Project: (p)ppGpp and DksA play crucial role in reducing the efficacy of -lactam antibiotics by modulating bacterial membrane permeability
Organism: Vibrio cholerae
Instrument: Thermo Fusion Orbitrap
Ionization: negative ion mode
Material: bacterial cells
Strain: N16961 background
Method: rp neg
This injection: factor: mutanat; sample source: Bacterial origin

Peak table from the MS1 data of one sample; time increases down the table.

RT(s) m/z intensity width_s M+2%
647 127.001 9.9e3 123 -
649 311.239 2.7e4 12 -
649 183.007 6.1e3 14 -
649 508.986 4.8e3 16 -
650 299.260 2.6e4 11 -
650 974.654 1.6e4 16 -
650 321.210 8.3e3 18 -
650 91.014 6.7e3 9 -
652 235.000 8.1e3 59 -
652 327.164 8.1e3 9 -
652 579.007 6.4e3 11 -
652 230.989 6.2e3 18 -
652 463.022 6.0e3 11 -
652 540.992 6.0e3 18 -
652 399.007 5.7e3 14 -
654 407.221 2.8e4 7 -
654 674.476 1.6e4 16 -
654 389.210 1.1e4 51 -
654 433.012 9.8e3 94 -
654 344.979 9.2e3 105 -
654 365.004 8.3e3 91 -
654 354.983 8.1e3 100 -
654 545.005 7.1e3 23 -
654 411.007 5.9e3 21 -
654 257.006 5.9e3 37 -
654 267.006 5.7e3 18 -
654 752.491 5.6e3 11 -
654 221.004 5.5e3 66 -
654 495.028 5.4e3 11 -
654 347.014 5.2e3 16 -
656 337.029 1.5e4 94 -
656 417.017 1.0e4 25 -
656 598.517 9.7e3 25 -
656 91.014 9.3e3 14 -
656 633.036 8.5e3 12 -
656 319.039 8.1e3 59 -
656 90.994 8.1e3 19 -
656 152.997 8.0e3 80 -
656 481.012 7.2e3 60 -
656 432.992 7.1e3 12 -
656 269.006 6.8e3 78 -
656 581.527 6.2e3 16 -
656 655.001 5.9e3 16 -
656 295.001 5.7e3 32 -
656 545.025 5.2e3 16 -
656 204.989 5.1e3 27 -
656 416.999 5.1e3 27 -
656 701.023 4.8e3 12 -
656 482.989 4.6e3 14 -
657 798.453 1.4e4 16 -
657 606.415 1.3e4 7 -
657 437.283 1.0e4 14 -
657 218.988 9.7e3 20 -
657 207.005 8.9e3 92 -
657 333.018 8.7e3 71 -
657 90.995 8.3e3 34 -
657 465.018 8.1e3 92 -
657 289.008 7.7e3 98 -
657 583.039 7.4e3 64 -
657 597.018 7.3e3 60 -
657 685.482 7.2e3 21 -
657 431.032 6.9e3 27 -
657 242.986 6.8e3 27 -
657 447.007 6.5e3 21 -
657 394.995 6.5e3 32 -
657 613.012 6.1e3 18 -
657 356.999 5.3e3 12 -
657 645.019 5.0e3 11 -
657 415.021 4.8e3 21 -
659 784.512 3.3e4 35 -
659 728.524 2.7e4 25 -
659 725.472 2.3e4 14 -
659 728.448 1.9e4 16 -
659 449.023 1.0e4 98 -
659 700.492 9.1e3 23 -
659 315.007 8.9e3 99 -
659 747.455 8.0e3 39 -
659 449.006 7.2e3 50 -
659 117.056 7.1e3 69 -
659 762.403 6.3e3 14 -
659 429.017 5.4e3 9 -
661 743.543 3.3e4 34 -
661 321.221 2.4e4 7 -
661 202.994 7.5e3 99 -
661 379.001 6.5e3 39 -
661 483.045 5.7e3 20 -
661 466.996 5.2e3 11 -
663 529.305 2.6e4 7 -
663 361.167 2.1e4 7 -
663 800.456 6.8e3 25 -
665 325.114 3.0e4 16 -
665 325.253 2.4e4 18 -
665 323.635 1.8e4 14 -
665 326.745 1.7e4 14 -
665 335.190 1.6e4 7 -
665 349.013 6.9e3 19 -
666 323.629 2.5e4 14 -
666 326.751 2.4e4 16 -
666 325.238 1.9e4 18 -
666 988.669 1.8e4 14 -
668 81.421 8.9e3 9 -
668 148.919 5.3e3 12 -
668 324.843 5.1e3 9 -
670 325.257 2.9e4 16 -
670 461.159 2.3e4 14 -
670 383.143 1.2e4 14 -
670 744.546 1.0e4 25 -
670 410.162 9.8e3 12 -
670 855.462 8.0e3 18 -
670 743.488 7.5e3 74 -
670 455.142 7.5e3 12 -
670 439.165 7.0e3 11 -
670 410.236 6.3e3 11 -
670 325.529 6.1e3 7 -
670 673.358 5.8e3 7 -
670 155.866 4.8e3 7 -
672 325.110 2.8e4 14 -
672 325.123 1.6e4 9 -
672 325.246 1.2e4 11 -
672 153.868 7.5e3 12 -
672 789.481 6.8e3 25 -
672 183.007 4.9e3 12 -
672 299.012 4.3e3 14 -
673 314.988 7.6e3 46 -
673 419.013 6.5e3 27 -
673 72.993 5.6e3 12 -
675 252.991 8.0e3 83 -
675 188.998 7.2e3 103 -
675 290.988 5.3e3 28 -
675 360.991 5.1e3 23 -
675 317.007 4.7e3 12 -
675 322.977 4.4e3 16 -
677 665.440 2.0e4 25 -
677 305.023 1.6e4 119 -
677 212.996 1.3e4 94 -
677 341.179 9.6e3 16 -
677 103.003 7.6e3 98 -
677 348.993 7.4e3 58 -
677 547.021 7.3e3 46 -
677 287.013 6.9e3 71 -
677 543.008 6.7e3 32 -
677 565.011 6.3e3 53 -
677 229.108 5.7e3 48 -
677 607.021 5.3e3 16 -
677 453.018 5.3e3 14 -
677 315.028 4.8e3 20 -
677 347.013 4.3e3 11 -
679 645.451 3.4e4 27 -
679 349.242 2.9e4 12 -
679 782.496 2.7e4 16 -
679 435.211 1.8e4 9 -
679 304.987 1.0e4 110 -
679 637.011 8.0e3 64 -
679 437.004 7.7e3 37 -
679 397.011 7.6e3 60 -
679 317.023 7.1e3 53 -
679 361.010 6.9e3 20 -
679 483.045 6.8e3 12 -
679 257.002 6.6e3 39 -
679 565.048 6.2e3 20 -
679 655.001 5.9e3 12 -
679 307.003 5.9e3 19 -
679 535.021 4.7e3 11 -
680 659.466 2.7e4 60 -
680 777.596 1.7e4 50 -
680 369.000 1.5e4 75 -
680 307.195 1.3e4 11 -
680 819.413 1.1e4 19 -
680 676.457 1.1e4 7 -
680 386.990 1.0e4 71 -
680 288.992 9.8e3 101 -
680 673.483 8.4e3 44 -
680 389.005 7.2e3 57 -
680 415.001 7.1e3 45 -
680 231.006 7.1e3 50 -
680 142.992 6.8e3 94 -
680 669.017 6.8e3 57 -
680 447.008 6.3e3 14 -
680 431.016 6.3e3 28 -
680 583.002 6.3e3 16 -
680 575.015 5.8e3 18 -
680 502.995 5.7e3 44 -
680 550.995 5.6e3 12 -
680 271.018 5.5e3 21 -
680 285.017 4.7e3 34 -
682 303.007 9.6e3 119 -
682 367.004 8.0e3 37 -
682 447.027 7.8e3 25 -
682 208.984 7.6e3 89 -
682 533.005 7.5e3 32 -
682 651.026 7.3e3 60 -
682 581.023 7.3e3 39 -
682 415.021 7.1e3 14 -
682 674.476 7.0e3 9 -
682 388.986 6.6e3 41 -
682 497.024 6.3e3 12 -
682 595.022 6.3e3 20 -
682 285.001 6.2e3 27 -
682 577.031 5.9e3 16 -
682 703.511 5.8e3 12 -
682 399.026 5.7e3 28 -
682 269.212 5.6e3 30 -
682 413.005 5.5e3 18 -
682 258.981 5.5e3 23 -
682 274.992 5.4e3 25 -
682 497.005 5.2e3 28 -
682 282.982 4.8e3 25 -
682 545.005 4.6e3 27 -
684 262.992 1.1e4 73 -
684 286.996 1.0e4 66 -
684 367.020 8.6e3 66 -
684 501.036 8.2e3 94 -
684 253.011 7.6e3 94 -
684 572.998 7.4e3 34 -
684 579.027 7.4e3 21 -
684 511.021 6.7e3 14 -
684 265.011 6.6e3 83 -
684 481.029 6.5e3 35 -
684 468.992 6.5e3 28 -
684 503.015 6.4e3 20 -
684 236.996 6.3e3 48 -
684 436.986 6.2e3 25 -
684 619.435 6.1e3 27 -
684 465.305 6.1e3 21 -
684 298.996 6.0e3 18 -
684 133.014 5.9e3 23 -
684 479.014 5.8e3 14 -
684 401.042 5.8e3 27 -
684 368.979 5.7e3 16 -
684 168.992 5.4e3 28 -
684 406.996 5.3e3 25 -
684 512.998 5.2e3 14 -
684 531.027 5.0e3 30 -
684 377.004 4.8e3 14 -
684 411.007 4.7e3 16 -
684 477.037 4.6e3 11 -
686 162.999 1.3e4 103 -
686 136.892 1.2e4 55 -
686 683.708 6.6e3 16 -
686 371.015 6.5e3 76 -
686 317.003 6.1e3 23 -
686 540.992 5.9e3 16 -
686 445.011 5.4e3 21 -
686 617.004 5.2e3 14 -
688 419.032 9.3e3 107 -
688 186.999 7.6e3 85 -
688 432.992 6.5e3 27 -
688 399.009 6.4e3 27 -
688 470.989 5.8e3 21 -
688 351.200 5.7e3 28 -
688 325.009 5.7e3 27 -
689 489.253 1.7e4 9 -
689 206.989 8.4e3 67 -
689 369.035 8.4e3 39 -
689 339.138 7.3e3 14 -
689 615.008 6.5e3 23 -
689 495.028 5.8e3 20 -
689 365.024 5.1e3 27 -
689 104.954 4.6e3 7 -
691 337.549 1.0e4 16 -
691 340.863 8.8e3 14 -
691 117.108 7.1e3 16 -
691 693.326 6.7e3 21 -
691 312.992 6.4e3 23 -
691 185.082 5.1e3 9 -
691 306.983 4.8e3 11 -
691 391.652 4.5e3 7 -
693 339.279 2.5e4 11 -
693 339.122 1.9e4 21 -
693 340.869 1.7e4 14 -
693 337.543 1.6e4 14 -
693 339.259 1.6e4 20 -
693 339.128 1.6e4 12 -
693 347.014 5.4e3 12 -
693 84.925 4.0e3 7 -
695 418.996 7.8e3 46 -
695 426.982 6.5e3 39 -
695 339.265 6.3e3 11 -
696 190.994 1.2e4 108 -
696 545.025 5.8e3 18 -
696 518.989 5.4e3 18 -
696 286.976 4.9e3 18 -
696 299.016 4.8e3 14 -
698 435.252 2.4e4 9 -
698 788.418 1.8e4 41 -
698 401.006 1.3e4 48 -
698 353.142 1.2e4 7 -
698 662.466 1.2e4 12 -
698 355.195 9.5e3 18 -
698 267.006 7.9e3 23 -
698 130.929 6.9e3 61 -
698 420.992 4.9e3 12 -
698 483.045 4.7e3 9 -
698 135.895 4.4e3 14 -
700 113.926 3.3e4 62 -
700 367.231 3.1e4 18 -
700 98.939 1.8e4 61 -
700 339.275 1.7e4 18 -
700 387.026 1.4e4 98 -
700 255.026 1.2e4 107 -
700 336.993 1.0e4 76 -
700 287.033 7.7e3 59 -
700 599.014 6.5e3 30 -
700 356.998 6.0e3 23 -
700 464.998 5.9e3 20 -
700 453.180 5.4e3 14 -
702 133.923 1.6e4 36 -
702 293.176 1.4e4 23 -
702 351.009 1.2e4 75 -
702 319.003 1.1e4 45 -
702 170.987 9.9e3 108 -
702 236.999 8.8e3 76 -
702 128.997 8.2e3 29 -
702 463.002 7.1e3 57 -
702 171.066 6.9e3 51 -
702 339.008 4.8e3 16 -
703 168.989 1.7e4 82 -
703 223.020 1.7e4 119 -
703 192.989 1.5e4 101 -
703 191.014 1.4e4 101 -
703 730.504 1.1e4 29 -
703 475.175 8.2e3 18 -
703 174.999 7.4e3 75 -
703 870.460 7.1e3 11 -
703 114.990 6.7e3 25 -
703 772.453 6.6e3 32 -
703 205.029 5.5e3 21 -
703 127.015 5.4e3 23 -
705 746.453 3.0e4 20 -
705 90.992 2.9e4 7 -
705 802.473 1.9e4 18 -
705 469.158 1.5e4 18 -
705 245.002 1.5e4 128 -
705 159.007 1.5e4 121 -
705 254.990 1.4e4 52 -
705 218.989 1.2e4 18 -
705 200.998 1.2e4 82 -
705 113.001 1.1e4 16 -
707 130.983 2.9e4 59 -
707 577.276 1.7e4 9 -
707 118.992 1.1e4 36 -
707 222.984 1.1e4 78 -
707 268.986 1.1e4 119 -
707 814.494 9.9e3 25 -
707 383.015 9.3e3 98 -
707 150.999 8.4e3 78 -
707 230.986 8.2e3 50 -
707 391.226 8.2e3 45 -
707 748.449 7.7e3 18 -
707 204.993 7.7e3 82 -
707 237.036 4.5e3 9 -
709 159.979 2.5e4 62 -
709 294.982 1.8e4 73 -
709 173.926 1.6e4 20 -
709 272.981 1.1e4 43 -
709 233.004 8.2e3 84 -
709 133.008 7.3e3 98 -
709 424.178 6.9e3 21 -
709 242.986 6.4e3 41 -
709 186.982 5.9e3 27 -
709 100.926 5.4e3 27 -
711 632.430 3.2e4 16 -
711 128.950 2.4e4 69 -
711 117.919 2.1e4 64 -
711 702.508 1.8e4 29 -
711 102.932 1.4e4 30 -
711 761.459 9.7e3 14 -
711 808.422 8.1e3 13 -
711 146.987 6.7e3 80 -
711 224.999 5.6e3 61 -
712 425.258 3.4e4 13 -
712 886.438 3.3e4 16 -
712 825.470 3.1e4 27 -
712 849.446 2.8e4 14 -
712 844.466 2.7e4 13 -
712 379.156 2.3e4 23 -
712 773.472 2.1e4 22 -
712 129.936 1.5e4 20 -
712 954.426 1.3e4 13 -
712 250.995 1.2e4 96 -
712 855.463 1.2e4 16 -
712 747.456 1.1e4 20 -
712 835.441 1.1e4 9 -
712 948.409 1.1e4 9 -
712 912.454 1.1e4 13 -
712 212.979 9.5e3 52 -
712 892.455 9.2e3 14 -
712 243.890 9.0e3 16 -
712 777.446 7.6e3 13 -
712 84.951 7.6e3 27 -
712 903.429 7.4e3 9 -
712 211.918 5.9e3 9 -
712 195.953 5.3e3 11 -
714 813.491 2.0e4 18 -
714 114.934 1.9e4 82 -
714 874.494 1.6e4 23 -
714 164.836 1.5e4 13 -
714 777.504 1.4e4 18 -
714 170.871 1.3e4 21 -
714 797.438 1.2e4 25 -
